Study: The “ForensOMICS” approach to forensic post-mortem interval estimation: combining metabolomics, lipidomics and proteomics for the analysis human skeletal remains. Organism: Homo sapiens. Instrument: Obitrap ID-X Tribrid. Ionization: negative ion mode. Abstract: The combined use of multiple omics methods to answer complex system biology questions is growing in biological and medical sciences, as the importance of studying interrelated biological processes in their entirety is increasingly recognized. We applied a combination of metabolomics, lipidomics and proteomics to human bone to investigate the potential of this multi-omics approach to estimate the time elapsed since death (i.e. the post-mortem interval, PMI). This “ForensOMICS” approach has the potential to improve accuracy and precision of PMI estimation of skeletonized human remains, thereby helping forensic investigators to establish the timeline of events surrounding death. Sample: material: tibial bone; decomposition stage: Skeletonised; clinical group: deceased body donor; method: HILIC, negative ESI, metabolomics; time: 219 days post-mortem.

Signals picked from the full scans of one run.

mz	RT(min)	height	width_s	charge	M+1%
751.407	12.22	3.0e4	24	-	-
895.652	12.24	6.3e4	93	-	-
835.651	12.24	3.8e4	87	-	-
937.626	12.25	1.4e5	131	-	-
1087.748	12.25	3.9e4	10	-	-
917.674	12.25	3.0e4	54	-	-
958.715	12.27	3.2e4	45	-	-
849.628	12.28	3.9e4	33	-	-
589.590	12.28	3.5e4	9	-	-
894.649	12.29	8.6e4	96	-	-
882.661	12.31	3.1e4	9	-	-
865.759	12.33	4.6e4	10	1	58
850.632	12.34	2.7e4	33	-	-
838.781	12.35	3.4e4	6	-	-
733.705	12.36	3.0e4	3	1	46
891.774	12.36	2.8e4	7	-	-
839.743	12.38	3.4e4	6	1	54
759.720	12.39	4.0e4	6	1	63
849.804	12.39	3.7e4	10	-	-
806.757	12.40	3.0e4	5	-	-
745.741	12.43	6.1e4	5	-	-
850.808	12.43	3.6e4	10	-	-
746.745	12.46	3.3e4	6	-	-
811.788	12.55	1.1e5	8	1	71
837.803	12.56	5.3e4	9	1	57
808.773	12.56	4.8e4	5	1	63
916.669	12.56	4.5e4	29	-	-
896.652	12.58	3.5e4	57	-	-
940.627	12.59	3.2e4	9	-	-
785.772	12.62	6.9e4	7	1	60
872.631	12.62	2.9e4	25	-	-
939.627	12.71	6.7e4	69	-	-
1050.799	12.71	3.6e4	22	-	-
1049.796	12.77	4.5e4	25	-	-
871.630	12.79	6.0e4	83	-	-
946.648	12.80	9.1e4	67	1	51
831.652	12.80	3.9e4	22	-	-
1026.688	12.80	3.1e4	37	-	-
919.808	12.80	3.0e4	6	1	78
893.790	12.81	5.2e4	7	1	71
999.833	12.82	3.2e4	5	1	77
761.736	12.85	4.0e4	6	-	-
867.775	12.86	3.2e4	7	1	69
832.655	12.88	4.3e4	11	-	-
787.752	12.90	3.3e4	9	1	69
773.772	12.94	4.7e4	6	1	42
1069.728	12.95	3.5e4	7	-	-
1006.797	12.95	3.5e4	25	-	-
875.782	12.98	3.8e4	6	-	-
876.787	12.99	3.7e4	6	-	-
865.834	13.01	6.4e4	9	-	-
839.819	13.04	8.5e4	7	1	69
866.838	13.04	4.7e4	9	1	32
945.786	13.04	2.8e4	6	1	79
891.850	13.06	3.1e4	10	-	-
981.674	13.08	5.4e4	98	-	-
1183.893	13.08	2.7e4	8	-	-
813.804	13.11	4.8e4	7	1	75
936.696	13.17	5.7e4	55	-	-
377.242	13.17	3.0e4	34	-	-
905.690	13.18	2.9e4	42	-	-
913.678	13.21	4.3e4	52	-	-
979.672	13.22	1.2e5	103	1	77
988.695	13.22	6.3e4	50	1	51
1070.729	13.22	4.0e4	17	-	-
958.716	13.22	3.3e4	35	1	64
831.560	13.23	7.6e4	4	-	-
1015.821	13.25	3.3e4	16	1	89
947.837	13.27	5.6e4	9	1	82
973.852	13.27	2.9e4	8	-	-
931.881	13.28	3.1e4	10	1	79
921.821	13.29	5.9e4	8	1	71
882.860	13.30	3.1e4	9	-	-
999.834	13.34	4.7e4	5	1	91
874.701	13.36	2.7e4	23	-	-
851.782	13.37	6.6e4	5	1	54
912.678	13.38	9.4e4	80	-	-
923.709	13.38	6.8e4	76	-	-
982.675	13.38	2.9e4	44	-	-
801.804	13.43	4.2e4	5	1	48
911.677	13.44	1.6e5	54	-	-
1078.837	13.44	4.7e4	68	-	-
792.676	13.44	3.0e4	5	-	-
1056.776	13.45	3.5e4	31	-	-
893.865	13.47	1.6e5	8	1	70
919.881	13.49	5.5e4	8	1	73
867.850	13.51	1.4e5	8	1	67
851.782	13.54	7.9e4	5	1	54
897.788	13.54	3.5e4	6	1	57
873.697	13.55	3.4e4	15	-	-
1067.806	13.58	3.4e4	21	-	-
841.834	13.58	2.7e4	8	1	67
1079.838	13.58	2.7e4	19	1	46
987.692	13.59	8.2e4	51	-	-
937.699	13.59	4.6e4	53	-	-
938.699	13.64	2.7e4	8	-	-
990.791	13.67	4.5e4	81	-	-
943.857	13.68	4.0e4	8	1	83
975.868	13.71	1.1e5	8	1	73
1043.855	13.71	4.3e4	8	1	68
965.838	13.71	3.7e4	7	-	-
1111.851	13.72	4.2e4	14	1	60
884.876	13.73	4.6e4	7	-	-
1017.838	13.73	2.8e4	9	-	-
935.903	13.74	6.2e4	8	-	-
917.842	13.74	4.0e4	7	1	66
1001.884	13.74	3.4e4	7	1	62
949.852	13.76	9.3e4	7	1	72
939.823	13.76	2.8e4	9	1	67
980.759	13.77	6.4e4	88	-	-
1068.809	13.79	2.8e4	20	-	-
1077.834	13.83	5.5e4	70	-	-
978.760	13.86	1.4e5	86	-	-
989.789	13.86	9.0e4	113	-	-
1055.773	13.91	4.2e4	100	-	-
947.912	13.92	3.7e4	9	1	67
989.884	13.92	3.0e4	5	-	-
879.814	13.93	2.9e4	5	1	58
829.835	13.96	3.0e4	7	-	-
895.881	13.98	1.5e5	8	1	70
1120.884	14.00	7.2e4	103	-	-
446.261	14.06	5.0e4	13	-	-
869.866	14.06	3.9e4	8	1	57
979.758	14.07	1.2e5	86	-	-
377.242	14.11	2.8e4	90	-	-
971.889	14.12	3.9e4	6	1	61
1003.899	14.13	8.5e4	7	1	81
961.928	14.13	6.7e4	8	1	64
1071.886	14.14	2.8e4	7	1	89
977.884	14.19	7.0e4	7	1	69
981.759	14.19	3.0e4	86	-	-
946.876	14.20	3.0e4	6	1	70
885.888	14.31	4.3e4	7	1	29
949.927	14.34	7.0e4	7	1	72
923.912	14.41	5.7e4	8	1	68
1121.884	14.41	5.1e4	42	-	-
1109.853	14.46	5.0e4	51	1	73
963.943	14.57	1.6e5	6	1	67
1119.880	14.58	8.5e4	77	-	-
937.928	14.64	1.5e5	7	1	69
911.912	14.72	5.5e4	7	1	70
703.731	14.72	4.2e4	4	1	62
727.387	14.78	3.8e4	6	-	-
